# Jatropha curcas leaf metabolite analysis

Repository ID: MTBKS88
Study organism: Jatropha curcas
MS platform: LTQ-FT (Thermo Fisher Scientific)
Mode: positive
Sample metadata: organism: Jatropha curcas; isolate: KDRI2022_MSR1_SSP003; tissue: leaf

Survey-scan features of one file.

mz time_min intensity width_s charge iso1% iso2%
566.238 35.04 1.1e4 18 - - -
382.029 35.04 6.7e3 12 - - -
998.439 35.04 6.7e3 12 1 37 -
553.930 35.08 6.0e3 20 - - -
405.464 35.08 2.7e3 76 - - -
1030.436 35.11 6.3e3 14 - - -
541.281 35.11 6.1e3 31 - - -
570.325 35.15 7.8e3 54 - - -
269.791 35.15 4.0e3 35 - - -
843.440 35.15 3.7e3 47 - - -
381.026 35.15 3.7e3 16 - - -
405.710 35.15 3.4e3 12 - - -
811.376 35.18 1.6e4 217 - - -
304.641 35.18 1.3e4 27 2 19 -
433.113 35.18 1.2e4 14 - - -
612.209 35.18 1.1e4 39 - - -
304.634 35.18 1.1e4 87 - - -
305.142 35.18 8.4e3 46 - - -
996.423 35.18 7.4e3 20 - - -
812.421 35.18 7.1e3 47 - - -
822.410 35.18 6.8e3 89 - - -
266.233 35.18 6.5e3 42 - - -
608.275 35.18 6.0e3 12 - - -
551.352 35.18 4.5e3 20 - - -
820.980 35.18 3.8e3 62 - - -
377.047 35.18 3.0e3 27 - - -
812.949 35.18 2.9e3 37 - - -
359.745 35.21 5.1e3 68 - - -
235.174 35.21 3.7e3 35 - - -
1102.617 35.21 3.2e3 25 - - -
611.278 35.21 3.0e3 31 - - -
570.827 35.25 7.3e3 13 - - -
203.425 35.25 2.9e3 31 - - -
565.322 35.27 1.1e4 11 - - -
633.274 35.27 8.9e3 13 - - -
405.459 35.27 7.3e3 31 - - -
302.138 35.27 7.0e3 7 - - -
817.990 35.27 5.9e3 81 - - -
298.189 35.27 4.1e3 44 - - -
540.940 35.27 3.7e3 19 - - -
582.327 35.27 3.6e3 10 - - -
376.047 35.27 3.1e3 16 - - -
376.022 35.27 2.7e3 11 - - -
376.043 35.31 2.1e4 10 - - -
380.022 35.31 1.9e4 514 - - -
311.995 35.31 1.8e4 126 - - -
553.596 35.31 1.5e4 35 - - -
843.456 35.31 1.1e4 18 - - -
304.634 35.31 1.1e4 12 2 63 -
405.208 35.31 8.3e3 26 - - -
452.241 35.31 8.1e3 7 - - -
405.196 35.31 7.0e3 114 - - -
405.447 35.31 6.7e3 43 - - -
562.342 35.31 6.1e3 69 - - -
1103.704 35.31 5.9e3 49 - - -
1028.450 35.31 5.3e3 20 - - -
811.877 35.31 5.2e3 139 - - -
626.279 35.31 4.7e3 22 - - -
608.775 35.31 3.9e3 88 - - -
236.186 35.31 3.7e3 18 - - -
625.250 35.31 3.7e3 21 - - -
997.428 35.31 3.6e3 15 - - -
641.271 35.31 3.5e3 51 - - -
611.215 35.31 3.2e3 21 - - -
843.408 35.31 3.2e3 47 - - -
818.984 35.34 1.0e4 59 - - -
309.993 35.34 1.0e4 12 - - -
579.271 35.34 4.9e3 68 - - -
1014.434 35.40 9.0e3 14 - - -
1118.691 35.40 3.8e3 17 - - -
1101.615 35.40 3.8e3 49 - - -
821.391 35.44 4.2e3 52 - - -
611.302 35.47 3.1e3 28 - - -
540.928 35.47 3.1e3 72 - - -
540.605 35.47 2.8e3 25 - - -
376.021 35.50 3.4e3 18 - - -
378.018 35.54 3.0e3 38 - - -
491.336 35.57 6.5e3 64 - - -
415.449 35.57 5.9e3 10 - - -
635.297 35.57 3.4e3 24 - - -
820.981 35.57 3.3e3 20 - - -
611.215 35.57 3.2e3 38 - - -
311.001 35.60 8.0e3 22 - - -
541.282 35.60 7.1e3 20 - - -
469.361 35.60 3.5e3 40 1 41 -
821.863 35.60 3.3e3 111 - - -
405.214 35.60 2.8e3 25 - - -
605.281 35.63 9.0e3 10 - - -
540.947 35.67 1.5e4 57 - - -
640.318 35.67 1.4e4 8 - - -
309.004 35.67 6.8e3 8 - - -
613.212 35.67 3.4e3 29 - - -
517.265 35.70 1.7e4 6 - - -
304.641 35.70 1.2e4 48 2 32 -
470.357 35.70 9.9e3 35 - - -
612.290 35.70 4.4e3 16 - - -
844.459 35.70 4.2e3 51 - - -
405.459 35.74 6.6e3 28 - - -
610.212 35.77 9.6e3 65 - - -
614.206 35.77 3.3e3 37 - - -
632.285 35.80 1.9e4 9 - - -
598.344 35.80 1.3e4 15 1 22 -
266.233 35.80 6.6e3 20 - - -
811.903 35.80 6.4e3 44 - - -
405.208 35.80 6.3e3 25 2 25 -
433.113 35.84 1.2e4 7 - - -
304.634 35.84 8.9e3 32 - - -
581.317 35.84 6.4e3 9 - - -
405.447 35.84 5.8e3 22 - - -
743.033 35.84 5.4e3 56 - - -
598.319 35.84 2.9e3 18 - - -
405.698 35.84 2.8e3 23 - - -
309.004 35.87 7.1e3 21 - - -
1118.641 35.87 4.7e3 27 1 60 -
270.133 35.87 2.8e3 11 - - -
541.282 35.89 6.4e3 24 - - -
623.259 35.89 2.9e3 15 - - -
603.299 35.92 9.6e3 18 - - -
405.208 35.92 7.0e3 12 - - -
359.747 35.96 3.8e3 19 - - -
625.266 35.96 3.0e3 24 - - -
1124.650 36.02 1.2e4 59 - - -
1139.652 36.02 3.2e3 11 - - -
821.362 36.04 3.5e3 47 - - -
405.459 36.07 6.8e3 16 - - -
382.029 36.07 6.8e3 10 - - -
203.097 36.10 2.8e3 38 - - -
431.225 36.13 6.7e3 12 - - -
553.930 36.13 4.9e3 43 - - -
818.413 36.13 4.4e3 39 - - -
641.271 36.13 3.6e3 9 - - -
463.315 36.13 3.2e3 11 - - -
610.275 36.16 2.0e4 612 - - -
229.141 36.16 1.1e4 12 - - -
470.357 36.16 9.4e3 14 - - -
405.208 36.16 6.7e3 9 - - -
229.137 36.16 4.4e3 18 - - -
821.893 36.16 3.5e3 42 - - -
379.044 36.16 3.2e3 52 - - -
1102.700 36.19 1.4e4 258 - - -
309.004 36.19 6.5e3 7 - - -
207.159 36.19 5.5e3 9 - - -
304.645 36.19 5.1e3 11 - - -
415.198 36.19 4.9e3 43 - - -
415.449 36.19 4.1e3 34 - - -
431.215 36.19 3.8e3 9 - - -
540.605 36.19 3.8e3 16 - - -
611.263 36.19 3.6e3 149 - - -
609.305 36.19 3.3e3 14 - - -
585.288 36.22 1.9e4 9 - - -
580.333 36.22 1.1e4 9 - - -
563.307 36.22 8.0e3 7 - - -
208.039 36.22 6.2e3 52 - - -
304.634 36.25 9.1e3 18 - - -
489.231 36.25 7.7e3 13 - - -
471.205 36.25 7.2e3 15 - - -
382.029 36.25 6.3e3 9 - - -
484.276 36.25 5.2e3 15 - - -
466.250 36.25 4.9e3 13 - - -
413.217 36.25 4.8e3 13 - - -
811.443 36.25 3.1e3 18 - - -
561.851 36.25 2.8e3 38 - - -
431.228 36.27 2.2e4 13 1 22 -
821.407 36.27 1.7e4 215 - - -
304.641 36.27 1.2e4 39 - - -
377.032 36.27 8.6e3 298 - - -
405.208 36.27 7.7e3 31 2 39 -
405.459 36.27 6.7e3 15 - - -
405.447 36.27 5.7e3 32 - - -
551.352 36.27 5.5e3 9 - - -
533.191 36.27 5.2e3 17 - - -
466.260 36.27 4.8e3 11 - - -
376.022 36.27 3.4e3 36 - - -
377.047 36.27 3.1e3 43 - - -
562.843 36.27 2.9e3 19 - - -
859.378 36.30 1.6e4 6 - - -
859.346 36.30 1.0e4 8 - - -
298.189 36.30 5.0e3 24 - - -
203.091 36.30 2.7e3 40 - - -
438.183 36.34 2.0e4 8 - - -
854.422 36.34 1.8e4 8 - - -
801.392 36.34 1.3e4 8 - - -
819.403 36.34 1.2e4 10 - - -
854.391 36.34 1.2e4 8 1 47 -
639.338 36.34 9.1e3 8 - - -
266.233 36.34 6.3e3 34 - - -
801.349 36.34 3.7e3 8 - - -
607.241 36.34 3.4e3 71 - - -
639.311 36.34 2.9e3 12 - - -
469.361 36.37 3.0e3 24 - - -
483.272 36.47 3.1e3 16 - - -
540.605 36.47 2.9e3 9 - - -
664.354 36.50 9.4e3 9 - - -
669.310 36.50 7.7e3 7 - - -
611.306 36.50 3.6e3 12 - - -
664.343 36.52 4.0e3 5 - - -
405.698 36.52 3.0e3 36 - - -
505.253 36.55 4.7e3 18 - - -
311.995 36.58 1.7e4 42 1 18 -
249.204 36.58 5.2e3 33 - - -
541.282 36.61 8.6e3 50 - - -
236.181 36.61 8.3e3 80 - - -
309.004 36.61 8.0e3 25 - - -
405.459 36.61 7.0e3 66 - - -
305.136 36.61 6.1e3 16 - - -
305.144 36.61 5.6e3 14 - - -
376.022 36.61 3.5e3 61 - - -
229.141 36.61 3.4e3 15 - - -
307.994 36.64 1.7e4 102 - - -
405.196 36.64 7.5e3 70 - - -
405.447 36.64 6.2e3 17 - - -
310.995 36.64 3.3e3 54 - - -
818.913 36.64 3.2e3 27 - - -
553.931 36.67 5.1e3 27 - - -
470.357 36.70 9.6e3 45 - - -
608.268 36.70 5.0e3 79 - - -
613.211 36.70 2.8e3 13 - - -
646.301 36.73 1.8e4 8 - - -
249.206 36.73 9.9e3 19 - - -
266.233 36.73 7.1e3 8 - - -
541.616 36.73 5.2e3 12 - - -
446.181 36.76 1.7e4 8 - - -
817.387 36.76 1.7e4 6 - - -
875.372 36.76 1.5e4 10 - - -
875.339 36.76 1.5e4 10 - - -
870.384 36.76 1.5e4 10 - - -
835.397 36.76 1.4e4 10 - - -
870.417 36.76 1.1e4 10 - - -
655.333 36.76 8.9e3 8 - - -
562.843 36.76 2.7e3 20 - - -
907.416 36.80 1.0e4 12 - - -
835.381 36.80 4.4e3 8 - - -
817.371 36.80 3.4e3 8 - - -
902.461 36.83 9.5e3 15 - - -
596.328 36.83 8.0e3 8 - - -
311.001 36.83 6.1e3 41 - - -
539.625 36.83 4.0e3 23 - - -
304.641 36.93 1.2e4 31 - - -
726.392 36.96 2.0e4 10 - - -
731.347 36.96 1.8e4 10 - - -
726.356 37.00 4.0e3 24 - - -
607.241 37.00 4.0e3 107 - - -
272.191 37.00 3.7e3 12 - - -
814.973 37.00 3.1e3 18 - - -
229.141 37.03 4.1e3 22 - - -
377.047 37.03 3.4e3 44 - - -
359.748 37.06 5.1e3 20 - - -
553.262 37.10 9.6e3 22 - - -
685.305 37.10 8.1e3 12 - - -
208.039 37.10 6.9e3 24 - - -
405.196 37.10 6.0e3 10 2 47 -
612.290 37.10 4.6e3 75 - - -
304.641 37.13 1.2e4 14 - - -
561.840 37.13 9.5e3 358 - - -
680.349 37.13 9.1e3 12 - - -
305.136 37.13 6.7e3 128 - - -
1120.731 37.13 6.5e3 44 - - -
579.281 37.16 1.3e4 32 - - -
304.634 37.16 9.6e3 55 - - -
405.447 37.16 7.2e3 38 - - -
810.941 37.16 6.7e3 24 - - -
309.004 37.16 6.6e3 14 - - -
567.224 37.16 5.8e3 30 - - -
491.336 37.16 5.6e3 97 - - -
311.001 37.16 5.0e3 26 - - -
727.395 37.16 4.9e3 12 - - -
483.256 37.16 4.0e3 59 - - -
609.304 37.16 3.8e3 22 - - -
272.191 37.19 5.8e3 10 - - -
818.914 37.19 3.6e3 18 - - -
541.263 37.23 5.8e3 20 - - -
886.376 37.23 5.4e3 6 - - -
742.387 37.23 3.9e3 10 - - -
715.351 37.23 3.2e3 14 - - -
557.299 37.26 6.5e3 28 - - -
298.189 37.26 4.3e3 28 - - -
608.275 37.26 4.3e3 14 - - -
1109.666 37.26 3.4e3 14 - - -
580.285 37.26 2.8e3 16 - - -
505.237 37.29 4.2e3 67 - - -
574.326 37.33 9.2e3 46 - - -
405.208 37.33 5.9e3 20 - - -
601.263 37.33 5.0e3 30 - - -
589.206 37.33 3.2e3 31 - - -
814.989 37.36 1.5e4 77 1 37 -
304.641 37.36 1.0e4 35 - - -
465.261 37.36 7.2e3 55 - - -
817.990 37.36 6.8e3 22 - - -
541.616 37.36 2.7e3 16 - - -
821.391 37.40 4.1e3 43 - - -
272.191 37.40 3.6e3 39 - - -
527.236 37.43 8.3e3 47 - - -
506.257 37.43 6.7e3 63 - - -
483.266 37.43 4.0e3 55 - - -
614.206 37.43 2.9e3 10 - - -
415.197 37.43 2.7e3 20 - - -
500.299 37.46 2.0e4 47 - - -
381.036 37.46 1.1e4 27 - - -
249.206 37.46 1.1e4 44 - - -
304.634 37.46 9.5e3 16 - - -
311.001 37.46 5.1e3 16 - - -
608.774 37.46 3.4e3 63 - - -
208.039 37.50 6.2e3 55 - - -
818.968 37.50 3.0e3 48 - - -
816.971 37.57 5.2e3 35 - - -
501.302 37.57 5.0e3 38 - - -
518.296 37.60 1.5e4 8 - - -
821.909 37.60 1.3e4 265 - - -
523.252 37.60 1.1e4 6 - - -
501.270 37.60 1.1e4 8 - - -
824.429 37.60 6.1e3 8 - - -
312.998 37.60 3.1e3 31 - - -
612.209 37.63 1.1e4 55 1 33 -
829.384 37.63 6.4e3 8 - - -
747.328 37.63 6.2e3 8 - - -
541.282 37.63 5.7e3 35 - - -
747.304 37.63 4.3e3 12 - - -
500.281 37.63 3.6e3 36 - - -
821.863 37.63 2.9e3 96 - - -
625.266 37.63 2.8e3 67 - - -
747.342 37.67 1.8e4 16 1 33 -
405.207 37.67 7.3e3 25 - - -
742.373 37.67 6.2e3 14 1 60 -
742.350 37.67 5.6e3 12 - - -
405.459 37.67 5.4e3 29 - - -
567.225 37.67 4.2e3 19 - - -
626.279 37.67 4.1e3 19 - - -
692.353 37.70 2.0e4 8 - - -
692.374 37.70 1.3e4 10 - - -
470.357 37.70 1.3e4 68 - - -
639.310 37.70 1.0e4 10 - - -
382.029 37.70 6.9e3 12 - - -
484.275 37.70 5.3e3 25 - - -
708.381 37.74 1.9e4 10 - - -
691.355 37.74 1.8e4 6 - - -
697.309 37.74 1.3e4 8 - - -
477.285 37.74 1.0e4 10 - - -
759.313 37.74 6.7e3 8 - - -
305.142 37.74 6.5e3 55 - - -
569.294 37.74 5.8e3 8 - - -
844.458 37.74 5.7e3 29 - - -
570.827 37.74 4.8e3 73 - - -
635.297 37.74 4.5e3 10 - - -
561.851 37.74 3.4e3 129 - - -
298.189 37.74 3.2e3 37 - - -
379.044 37.74 3.0e3 23 - - -
304.634 37.77 9.4e3 24 - - -
729.331 37.77 6.0e3 8 - - -
405.207 37.77 5.7e3 15 2 35 -
608.275 37.77 4.8e3 55 - - -
469.361 37.77 4.6e3 12 - - -
469.339 37.77 4.2e3 222 - - -
814.945 37.81 3.4e3 73 - - -
612.198 37.81 2.7e3 29 - - -
229.141 37.84 3.0e3 8 - - -
304.641 37.88 1.0e4 24 - - -
271.189 37.91 1.6e4 14 - - -
743.033 37.91 3.1e3 22 - - -
229.141 38.01 3.1e3 25 - - -
641.272 38.01 2.8e3 24 - - -
271.188 38.04 1.9e4 30 - - -
541.281 38.04 7.1e3 14 - - -
405.447 38.04 4.6e3 12 - - -
614.206 38.04 3.1e3 26 - - -
1102.672 38.07 2.9e3 14 - - -
381.036 38.14 1.0e4 22 - - -
370.118 38.14 7.2e3 8 - - -
729.331 38.14 6.2e3 10 - - -
843.399 38.18 4.5e3 11 - - -
821.391 38.18 3.9e3 8 - - -
553.929 38.18 2.9e3 19 - - -
541.282 38.24 8.0e3 26 - - -
311.001 38.24 7.1e3 28 - - -
203.096 38.24 2.9e3 13 - - -
304.641 38.27 1.3e4 24 2 55 -
493.280 38.27 1.1e4 9 - - -
637.322 38.27 1.0e4 7 - - -
775.307 38.27 1.0e4 7 - - -
356.668 38.27 9.5e3 9 - - -
304.634 38.27 7.9e3 13 - - -
655.304 38.27 7.7e3 7 - - -
356.659 38.27 7.2e3 9 - - -
405.208 38.27 6.9e3 63 2 46 -
511.290 38.27 6.2e3 16 - - -
838.445 38.27 4.9e3 15 - - -
208.039 38.27 4.1e3 34 - - -
673.313 38.27 3.7e3 7 - - -
382.029 38.29 6.4e3 21 - - -
695.326 38.29 5.3e3 9 - - -
405.447 38.29 5.2e3 13 - - -
713.355 38.29 5.2e3 11 - - -
359.746 38.29 3.8e3 42 - - -
272.191 38.29 3.6e3 27 - - -
365.144 38.29 3.4e3 9 - - -
415.198 38.29 3.4e3 53 - - -
236.180 38.32 9.0e3 51 - - -
740.372 38.32 5.4e3 10 - - -
740.394 38.32 3.5e3 10 - - -
745.326 38.32 3.2e3 16 - - -
607.266 38.35 2.0e4 222 1 28 -
